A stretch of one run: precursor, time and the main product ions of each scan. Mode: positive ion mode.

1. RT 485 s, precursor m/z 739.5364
739.5367 (100), 737.5919 (31), 227.2015 (30), 228.2065 (9), 171.1397 (9), 309.2814 (5), 283.2654 (5), 736.5919 (3), 367.3589 (3), 457.2824 (2), 117.0909 (2), 175.1314 (2), 255.2332 (2), 167.0573 (2), 310.2816 (2), 595.4294 (1), 199.1694 (1), 311.2914 (1), 229.2115 (1), 227.1499 (1), 299.0664 (1), 368.3699 (1), 184.0772 (1), 107.0867 (1), 429.0931 (1), 83.0868 (1), 99.0821 (1), 164.1667 (1)

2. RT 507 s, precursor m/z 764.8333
227.2647 (100), 255.3034 (98), 764.8370 (40), 171.1865 (22), 311.3812 (20), 256.3077 (18), 228.2682 (14), 199.2241 (12), 283.3430 (10), 312.3868 (6), 309.3661 (5), 172.1904 (3), 257.3092 (2), 117.1259 (2)

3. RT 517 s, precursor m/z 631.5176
227.2019 (100), 255.2326 (96), 256.2368 (17), 228.2049 (16)

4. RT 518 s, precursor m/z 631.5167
255.2327 (100), 227.2015 (99), 256.2364 (19), 228.2048 (14), 283.2635 (3), 199.1705 (3)

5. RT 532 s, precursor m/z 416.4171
151.0944 (100), 416.4178 (82), 191.1291 (21), 150.0864 (17), 152.1010 (13), 123.0980 (12), 122.0897 (8), 177.1146 (7), 205.1486 (6), 95.0990 (4), 414.4457 (3), 81.0805 (3), 137.0749 (3), 135.0997 (2)

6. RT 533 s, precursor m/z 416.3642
151.0759 (100), 416.3637 (97), 191.1082 (16), 152.0799 (13), 123.0809 (12), 177.0906 (11), 150.0673 (11), 95.0867 (6), 205.1239 (6), 122.0704 (5), 107.0482 (5), 414.3818 (5), 135.0840 (4), 192.1100 (4), 159.0811 (4), 190.0936 (3), 176.0830 (3), 161.0576 (3), 165.0919 (3), 130.0768 (3), 164.0876 (3), 173.1026 (3), 163.0814 (3), 206.1284 (3), 107.0852 (2), 111.1172 (2), 133.0835 (2), 163.1081 (2)

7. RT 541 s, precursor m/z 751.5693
751.5698 (100), 227.2011 (11), 748.6265 (11), 283.2634 (8), 749.6306 (7), 255.2323 (5), 228.2044 (3), 284.2681 (3), 256.2352 (3), 309.2789 (1), 310.2830 (1), 199.1688 (1), 189.0909 (1)

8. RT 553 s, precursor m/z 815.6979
311.2949 (100), 255.2322 (26), 283.2631 (23), 312.2986 (20), 535.2724 (9), 227.2004 (5), 813.5709 (5), 256.2365 (3), 284.2669 (3), 313.2995 (3), 536.2739 (3), 534.2655 (2)

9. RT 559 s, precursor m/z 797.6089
797.6102 (100), 283.2642 (2), 256.2359 (2), 284.2601 (1), 793.6574 (1), 255.2336 (1), 312.3040 (1), 311.2962 (1), 794.6641 (1), 349.2760 (1), 175.1350 (1), 795.4844 (1), 795.6653 (1)

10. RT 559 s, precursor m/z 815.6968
311.2944 (100), 312.2969 (19), 227.1999 (15), 283.2626 (11), 535.2697 (11), 255.2330 (10), 813.5675 (5), 536.2733 (4), 447.2178 (3), 534.2675 (2), 435.2545 (2)

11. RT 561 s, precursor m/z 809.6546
809.6531 (100), 311.2986 (7), 283.2654 (3), 535.2740 (2), 312.3008 (2), 419.2249 (1), 807.5416 (1), 391.2010 (1), 806.7036 (1), 525.3820 (1), 447.2094 (1), 507.2788 (1), 435.2631 (1), 188.0977 (1), 317.1965 (1), 429.2809 (1), 461.2368 (1), 108.0875 (1), 133.0861 (1), 284.2794 (1), 752.5756 (1), 175.1338 (1), 508.2691 (1), 278.0799 (1), 180.1268 (1), 771.7727 (1), 184.0731 (1), 780.7040 (1)

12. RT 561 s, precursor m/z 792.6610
283.2662 (100), 311.2989 (84), 255.2357 (61), 227.2034 (50), 284.2699 (30), 792.6608 (29), 312.2991 (28), 285.2763 (8), 228.2045 (8), 256.2375 (7), 313.3066 (7), 85.1044 (5), 541.3714 (4), 485.7359 (3), 310.6622 (2), 513.3141 (2), 569.4096 (2), 328.3154 (2), 283.0783 (2)

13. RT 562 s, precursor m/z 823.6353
823.6365 (100), 820.7003 (25), 255.2383 (14), 821.6976 (13), 283.2674 (12), 227.2030 (9), 311.2968 (8), 228.2106 (4), 310.2865 (2), 284.2675 (2), 309.2785 (2), 99.0814 (1), 312.2966 (1), 313.3099 (1), 819.6854 (1), 91.0766 (1), 115.1189 (1), 133.0844 (1), 266.2902 (1), 359.2812 (1), 810.5768 (1), 821.9291 (1), 822.0900 (1), 821.5917 (1), 109.0669 (1), 310.2506 (1), 373.1920 (1), 819.5981 (1)

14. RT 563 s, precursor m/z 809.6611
809.6601 (100), 283.2648 (2), 312.3039 (1), 284.2708 (1), 311.2972 (1), 805.6940 (1)

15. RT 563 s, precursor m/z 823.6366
823.6423 (100), 820.7028 (14), 821.6965 (10), 227.2086 (9), 311.2993 (7), 283.2679 (7), 255.2365 (6), 228.2068 (3), 312.2991 (3), 284.2686 (2), 821.6003 (2), 310.2964 (2), 309.2953 (2), 87.1172 (2), 255.2075 (1), 821.4993 (1), 99.0801 (1), 313.3099 (1), 819.6288 (1), 161.0283 (1), 240.1966 (1), 81.0332 (1), 124.9670 (1), 163.1534 (1), 816.3573 (1), 761.5053 (1), 117.0944 (1), 607.4261 (1)

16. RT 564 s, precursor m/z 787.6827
283.2696 (100), 311.3006 (83), 284.2722 (19), 312.3050 (19), 124.0906 (5), 227.2092 (3), 313.3039 (2), 783.6113 (2)

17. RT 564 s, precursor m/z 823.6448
823.6475 (100), 283.2692 (13), 311.3001 (12), 227.2057 (11), 820.7008 (8), 821.7120 (8), 212.2701 (4), 255.2346 (4), 95.0893 (3), 311.3748 (3), 415.3466 (3), 133.0785 (3), 119.0859 (3), 821.5565 (2), 513.4412 (2), 523.5513 (2), 322.2743 (2), 228.2118 (2), 736.5768 (2), 281.2549 (2), 312.3075 (2), 541.7245 (2), 594.4650 (2), 643.5667 (2), 284.2811 (2), 822.1142 (2), 698.5164 (1), 270.3216 (1)

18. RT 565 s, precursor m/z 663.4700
663.4697 (100), 607.4046 (83), 495.2785 (48), 439.2148 (47), 327.0855 (36), 383.1512 (33), 551.3434 (32), 608.4089 (29), 440.2160 (17), 251.0529 (16), 496.2803 (15), 552.3450 (11), 609.4078 (7), 328.0885 (6), 384.1519 (6), 307.1161 (3), 147.1218 (3), 441.2246 (2), 252.0579 (2), 497.2834 (2), 610.4147 (2), 363.1738 (2)

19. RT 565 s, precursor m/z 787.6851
311.3021 (100), 283.2705 (85), 312.3057 (20), 284.2723 (15), 124.0913 (4), 313.3074 (3), 495.2812 (3), 285.2758 (2)

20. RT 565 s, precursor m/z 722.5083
663.4728 (100), 439.2148 (84), 495.2742 (61), 664.4721 (45), 327.0853 (44), 607.4025 (35), 383.1490 (28), 551.3342 (21), 496.2722 (21), 440.2161 (16), 665.4677 (16), 251.0529 (10), 608.4244 (9), 685.4521 (7), 552.3476 (7), 307.1163 (6), 497.2774 (6), 686.4537 (5), 147.1190 (5), 252.0554 (5), 384.1526 (5), 364.1825 (5), 122.9485 (4), 648.6537 (3), 153.0756 (3), 609.4134 (3), 663.5949 (3), 143.0831 (3)

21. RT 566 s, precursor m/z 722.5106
663.4706 (100), 495.2776 (92), 439.2150 (67), 327.0905 (59), 664.4702 (38), 551.3422 (34), 607.4050 (31), 251.0516 (28), 496.2820 (28), 383.1539 (25), 440.2187 (21), 685.4486 (20), 311.3030 (12), 608.4125 (11), 665.4741 (9), 328.0888 (9), 384.1555 (8), 307.1162 (8), 441.2232 (7), 497.3044 (6), 552.3441 (6), 666.4766 (6), 719.5317 (5), 663.3979 (5), 147.1198 (4), 149.1363 (4), 609.4166 (4), 498.2828 (4)

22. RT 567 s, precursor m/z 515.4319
143.0218 (100), 89.0108 (34), 133.0362 (14), 179.0414 (8), 102.0965 (7), 106.0863 (6), 163.0259 (6), 181.1695 (6), 211.2047 (6), 107.0211 (5), 427.2813 (5), 512.5259 (5), 145.0219 (5), 201.1672 (5), 513.5135 (4), 327.2274 (3), 330.3576 (3), 283.2769 (3)

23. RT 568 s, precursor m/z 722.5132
663.4771 (100), 495.2836 (80), 439.2210 (64), 664.4785 (52), 327.0883 (38), 496.2808 (33), 383.1535 (31), 551.3461 (29), 251.0522 (19), 607.4085 (19), 665.4930 (16), 147.1208 (13), 440.2225 (12), 685.4473 (11), 328.0998 (11), 148.1214 (9), 608.4164 (7), 324.8834 (7), 666.4789 (7), 720.0867 (7), 681.4926 (6), 719.5504 (6), 121.1105 (6), 552.3427 (5), 664.3149 (5), 703.4656 (5), 686.4439 (5), 662.9564 (5)

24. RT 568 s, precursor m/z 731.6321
311.3062 (100), 227.2093 (90), 283.2728 (70), 255.2422 (62), 228.2125 (18), 256.2495 (14), 312.3060 (11), 284.2811 (5), 359.2981 (4), 257.2415 (4), 211.2223 (3), 559.3170 (3), 255.1901 (3), 399.3693 (2), 729.4133 (2), 285.2793 (2), 79.0618 (2), 85.1058 (2), 147.1249 (2), 299.2755 (2), 115.0741 (2)

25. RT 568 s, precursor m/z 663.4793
439.2207 (100), 495.2827 (71), 327.0909 (67), 607.4152 (61), 663.4798 (58), 383.1514 (42), 496.2928 (27), 608.4236 (27), 551.3536 (23), 440.2263 (19), 251.0576 (14), 307.1222 (12), 384.1595 (12), 552.3491 (11), 660.4925 (7), 328.0940 (6), 363.1852 (5), 497.2897 (5), 233.0506 (5), 441.2316 (5), 147.1238 (4), 327.1737 (4), 568.3847 (4), 364.3288 (4), 213.2103 (3), 660.6014 (3), 264.2775 (3), 292.2858 (3)

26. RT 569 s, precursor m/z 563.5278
263.2487 (100), 83.0901 (64), 245.2383 (47), 97.1058 (43), 111.1225 (36), 265.2617 (36), 81.0756 (32), 548.5647 (22), 95.0900 (22), 247.2523 (21), 179.1484 (20), 193.1678 (18), 135.1225 (18), 121.1066 (18), 175.1564 (17), 109.1070 (15), 163.1545 (14), 137.1394 (14), 282.2907 (13), 137.1020 (13), 161.1385 (13), 179.1876 (13), 133.1100 (13), 125.1032 (13), 264.2495 (13), 147.1249 (12), 149.1384 (12), 283.2756 (12)

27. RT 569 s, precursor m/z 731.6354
227.2107 (100), 311.3091 (92), 255.2425 (80), 283.2764 (79), 228.2160 (18), 284.2799 (12), 312.3063 (9), 229.2133 (8), 256.2464 (6), 239.9652 (6), 108.0911 (5), 344.3085 (5), 95.0883 (4), 175.1222 (4), 313.2982 (4), 160.9632 (4), 113.0645 (4), 590.5450 (4), 237.1666 (4), 141.1069 (4), 299.2686 (4), 83.0512 (4), 330.3295 (4), 466.3930 (3), 159.0900 (3), 294.9203 (3), 228.1728 (3), 285.2795 (3)

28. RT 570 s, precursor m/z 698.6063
416.3371 (100), 341.3005 (25), 417.3412 (21), 76.0438 (15), 323.2847 (13), 159.1234 (11), 342.2998 (10), 133.1115 (9), 175.1606 (9), 163.1559 (8), 149.1415 (7), 213.1774 (7), 147.1300 (7), 201.1746 (6), 163.1244 (6), 95.0905 (6), 340.2422 (5), 682.6326 (5), 161.1380 (5), 164.1653 (5), 240.1739 (5), 340.3365 (5), 191.1524 (5), 127.1204 (4), 185.1376 (4), 182.1169 (4), 227.1931 (4), 299.3044 (4)

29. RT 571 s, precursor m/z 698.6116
416.3400 (100), 341.3055 (26), 76.0445 (15), 323.2942 (14), 417.3364 (13), 418.3383 (10), 173.1402 (9), 177.1365 (8), 133.1108 (7), 159.1262 (7), 203.1909 (7), 217.2139 (7), 121.1088 (6), 161.1393 (6), 227.1940 (6), 217.1673 (5), 119.0950 (4), 177.1833 (4), 259.2180 (4), 110.1085 (4), 254.2083 (4), 231.1842 (4), 240.2029 (3), 241.1751 (3), 399.3376 (3), 213.1718 (3), 241.2037 (3), 189.1349 (3)

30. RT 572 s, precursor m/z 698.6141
416.3402 (100), 341.3051 (21), 417.3433 (18), 324.2960 (11), 323.2897 (9), 342.3074 (9), 76.0436 (8), 135.1257 (7), 95.0907 (6), 163.1562 (6), 177.1382 (6), 215.1906 (6), 149.1442 (5), 161.1376 (5), 147.1238 (5), 131.0912 (4), 227.2089 (4), 283.2871 (4), 229.2101 (4), 245.2054 (3), 306.2256 (3), 259.2170 (3), 109.1077 (3), 127.0764 (3), 201.1698 (3), 268.2271 (3), 294.2274 (3), 165.1348 (3)

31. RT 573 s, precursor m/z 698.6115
416.3423 (100), 417.3471 (33), 341.3063 (15), 323.2920 (8), 418.3489 (6), 213.1766 (5), 119.0936 (5), 121.1132 (4), 268.2198 (4), 147.1271 (4), 227.1939 (4), 81.0741 (3), 107.0988 (3), 342.3136 (3), 158.0896 (3), 243.2244 (3), 177.1414 (3), 241.2085 (3), 320.2398 (2), 173.1413 (2), 252.1848 (2), 111.0893 (2), 324.2980 (2)

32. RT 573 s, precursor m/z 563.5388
263.2544 (100), 81.0751 (42), 97.1088 (39), 95.0924 (39), 245.2418 (31), 123.1242 (31), 111.1253 (30), 265.2661 (29), 109.1114 (23), 179.1573 (23), 133.1070 (22), 125.1001 (21), 283.2791 (20), 193.1726 (19), 107.0933 (19), 247.2609 (18), 121.1078 (16), 79.0592 (16), 264.2516 (16), 282.2981 (16), 161.1465 (16), 83.0912 (15), 125.1437 (15), 545.5192 (15), 136.1288 (12), 147.1248 (11), 123.9012 (11), 137.1055 (10)

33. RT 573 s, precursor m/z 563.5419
263.2538 (100), 265.2730 (39), 245.2419 (32), 83.0931 (26), 97.1090 (24), 111.1236 (22), 123.1250 (17), 121.1098 (17), 81.0772 (17), 137.1438 (16), 135.1245 (16), 95.0936 (15), 264.2638 (12), 282.3015 (11), 137.1068 (11), 281.2664 (11), 247.2583 (11), 175.1581 (9), 109.1098 (9), 165.1385 (9), 83.0545 (8), 139.1248 (8), 163.1588 (8), 207.1832 (8), 179.1629 (8), 266.2766 (8), 561.4316 (8), 111.0871 (7)

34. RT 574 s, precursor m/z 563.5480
263.2562 (100), 97.1086 (38), 111.1248 (28), 83.0915 (27), 95.0928 (25), 121.1115 (24), 245.2485 (22), 125.1429 (16), 181.1755 (15), 527.5195 (14), 265.2725 (14), 81.0767 (12), 221.2471 (12), 283.2860 (12), 175.1632 (12), 193.1778 (12), 207.1902 (11), 247.2652 (10), 153.1404 (10), 135.1274 (9), 179.1586 (9), 109.1109 (9), 165.1762 (9), 85.1082 (8), 97.0698 (8), 161.1479 (8), 111.0879 (8), 165.1381 (7)

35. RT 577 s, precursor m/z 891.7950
283.2901 (100), 284.2943 (22), 255.2565 (11), 311.3218 (10), 415.3846 (2)

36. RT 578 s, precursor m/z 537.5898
282.3079 (100), 299.3370 (52), 537.5887 (28), 281.3266 (28), 283.3074 (11), 83.0959 (7), 300.3411 (7), 254.2735 (6), 256.2948 (4), 213.0437 (4), 107.0901 (4), 301.3396 (4), 130.0877 (3), 255.2708 (3), 163.1654 (3), 280.7899 (3), 330.3465 (3), 156.1147 (3), 191.1260 (3), 284.3125 (3), 403.3737 (3), 520.5670 (3), 121.0757 (3), 257.2923 (3), 282.2721 (3), 119.1026 (2), 327.3624 (2), 142.0915 (2)

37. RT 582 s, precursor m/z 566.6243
264.3038 (100), 548.6119 (24), 265.3071 (16), 282.3214 (13), 549.6134 (12), 252.3023 (8), 311.3406 (5), 530.5996 (5), 243.2558 (4), 79.0694 (4), 518.5836 (4), 95.1030 (4), 283.3439 (4), 420.4502 (3), 115.0690 (3), 86.0721 (3), 94.0785 (3), 370.3972 (3), 124.0688 (3), 201.1744 (3), 563.5774 (3), 549.5670 (2), 531.6051 (2), 236.2685 (2), 281.2335 (2), 93.0819 (2), 296.3300 (2), 412.4441 (2)

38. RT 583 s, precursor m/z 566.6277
264.3027 (100), 548.6125 (34), 265.3056 (23), 282.3161 (21), 549.6224 (14), 530.5950 (11), 252.3046 (6), 236.2690 (5), 531.5990 (4), 82.0774 (4), 121.1162 (4), 266.3130 (3), 132.1148 (3), 518.5946 (3), 121.0167 (3), 283.3267 (3), 534.8868 (2), 93.0710 (2), 179.1647 (2), 264.2662 (2), 368.4042 (2), 81.0799 (2), 179.2002 (2), 426.8997 (2), 550.6112 (2)

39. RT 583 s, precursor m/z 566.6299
264.3047 (100), 548.6160 (42), 282.3189 (23), 265.3105 (16), 549.6163 (14), 252.3049 (13), 530.6082 (8), 531.6017 (5), 81.0820 (4), 283.3142 (4), 284.3377 (3), 518.6079 (3), 564.5116 (3), 121.1195 (3), 82.0844 (3), 122.1141 (2), 110.1157 (2), 346.3713 (2), 548.4799 (2), 111.1349 (2), 170.0070 (2), 211.2401 (2), 226.8639 (2), 299.3361 (2), 169.1207 (2)

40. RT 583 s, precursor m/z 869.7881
869.7877 (100), 283.3017 (3), 284.3025 (2), 867.8094 (1), 592.3625 (1), 593.3664 (1), 595.3736 (1), 505.3035 (1), 311.3369 (1), 533.3310 (1), 764.5027 (1), 865.8293 (1), 305.2952 (1), 462.2965 (1), 866.8279 (1), 715.5871 (1), 431.1835 (1), 255.2729 (1), 534.3162 (1), 208.7629 (1), 461.2874 (1), 585.4956 (1)

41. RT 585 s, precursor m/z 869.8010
869.7995 (100), 283.3055 (7), 284.3061 (3), 533.3325 (2), 592.3477 (2), 593.3544 (2), 434.3160 (1), 866.8356 (1), 311.3407 (1), 459.2806 (1), 520.3361 (1), 865.8521 (1), 867.6861 (1), 594.3729 (1), 865.8868 (1), 379.3943 (1), 401.2354 (1), 867.8694 (1), 403.2548 (1), 627.7827 (1), 417.2301 (1), 431.2850 (1), 625.0784 (1), 838.4261 (1), 239.1913 (1), 830.9898 (1), 445.2730 (1), 561.3212 (1)

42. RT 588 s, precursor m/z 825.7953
825.7987 (100), 283.3197 (3), 285.3198 (1), 569.5212 (1), 821.8248 (1), 394.3053 (1), 810.0349 (1), 588.5060 (1), 711.4134 (1), 570.5159 (1), 823.6977 (1)

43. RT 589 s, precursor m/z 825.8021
825.8011 (100), 283.3274 (1), 821.8601 (1), 284.3180 (1), 543.4835 (1), 255.2855 (1), 819.1663 (1), 822.7693 (1), 285.3185 (1), 569.4460 (1), 569.4957 (1), 761.7811 (1), 309.3331 (1), 157.0258 (1), 754.7557 (1)

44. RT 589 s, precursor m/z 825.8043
825.8036 (100), 284.3286 (2), 309.3387 (2), 283.3248 (1), 821.8417 (1), 285.3169 (1), 89.0766 (1), 736.8254 (1), 734.1579 (1), 822.8486 (1), 284.2958 (1), 311.3225 (1), 823.8032 (1), 661.6080 (1), 777.7623 (1)

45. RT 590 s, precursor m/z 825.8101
825.8098 (100), 284.3219 (4), 283.3225 (3), 285.3235 (1), 822.8289 (1), 816.8401 (1), 823.2246 (1), 823.6868 (1), 309.3820 (1), 741.5297 (1), 815.4688 (1), 816.5087 (1), 822.8718 (1), 505.0360 (1), 309.3371 (1)

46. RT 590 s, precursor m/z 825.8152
825.8138 (100), 283.3240 (3), 822.8661 (2), 255.2833 (1), 283.2285 (1), 821.8968 (1), 270.9092 (1), 260.2942 (1), 284.3337 (1), 804.0967 (1), 133.1109 (1), 377.2660 (1), 622.6857 (1), 823.8497 (1), 569.5085 (1), 782.5936 (1), 814.9783 (1), 818.1371 (1)

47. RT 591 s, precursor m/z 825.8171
825.8165 (100), 284.3286 (3), 283.3192 (3), 462.2931 (1), 109.1311 (1), 340.4021 (1), 823.3102 (1), 823.7689 (1), 760.4426 (1), 821.8754 (1), 208.1174 (1), 313.2262 (1), 333.2973 (1), 255.2894 (1), 802.8210 (1), 820.5273 (1), 815.4264 (1), 630.8937 (1), 822.8891 (1), 700.6813 (1), 823.8312 (1), 801.1610 (1), 822.1228 (1)

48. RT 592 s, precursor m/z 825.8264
825.8243 (100), 823.8450 (5), 284.3284 (3), 283.3335 (2), 149.1690 (1), 311.3713 (1), 233.2226 (1), 81.0876 (1), 309.3365 (1), 121.1252 (1), 821.8545 (1), 734.4216 (1), 279.2098 (1), 824.2415 (1), 312.3686 (1), 824.0151 (1), 256.2917 (1), 813.0397 (1), 425.3823 (1), 754.5079 (1)

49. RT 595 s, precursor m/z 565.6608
265.3181 (100), 135.1519 (27), 97.1246 (22), 97.0879 (15), 283.3335 (15), 95.1078 (13), 109.1282 (13), 111.1442 (13), 139.1508 (13), 266.3289 (13), 93.0976 (12), 153.1640 (12), 529.6335 (10), 201.1581 (10), 125.1283 (10), 133.1421 (9), 247.3020 (9), 129.1241 (9), 181.2009 (9), 107.1106 (8), 163.1892 (8), 121.1111 (8), 548.4552 (8), 234.2442 (8), 284.3410 (8), 529.7715 (7), 531.6400 (7), 137.1690 (7)

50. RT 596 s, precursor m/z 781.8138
781.8144 (100), 283.3361 (4), 184.1215 (2), 545.5341 (1), 309.3426 (1), 779.7347 (1), 525.5072 (1), 756.2284 (1), 215.8863 (1), 298.1983 (1), 725.4675 (1), 776.2014 (1), 673.2397 (1), 778.9066 (1), 368.0103 (1), 285.3365 (1), 604.7416 (1)

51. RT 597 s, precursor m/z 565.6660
265.3209 (100), 247.3067 (26), 283.3333 (24), 529.6359 (16), 266.3232 (12), 83.1079 (12), 135.1526 (9), 125.1282 (9), 167.1848 (8), 181.2061 (8), 163.1904 (7), 109.1294 (7), 149.1708 (7), 95.1121 (7), 139.1486 (6), 153.1671 (6), 121.1320 (6), 97.1261 (6), 165.2058 (6), 93.0945 (6), 547.6506 (5), 227.2599 (5), 185.2021 (5), 248.3073 (5), 157.1633 (5), 111.1451 (5), 171.1861 (4), 143.1427 (4)

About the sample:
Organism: Homo sapiens
MS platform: maXis
Preparation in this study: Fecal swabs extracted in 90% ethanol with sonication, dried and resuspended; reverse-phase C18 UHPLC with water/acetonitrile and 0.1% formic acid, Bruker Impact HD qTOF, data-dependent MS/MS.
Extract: 90% ethanol
Material: feces (swab extract)
Dataset: AMG 500 09202016
MassIVE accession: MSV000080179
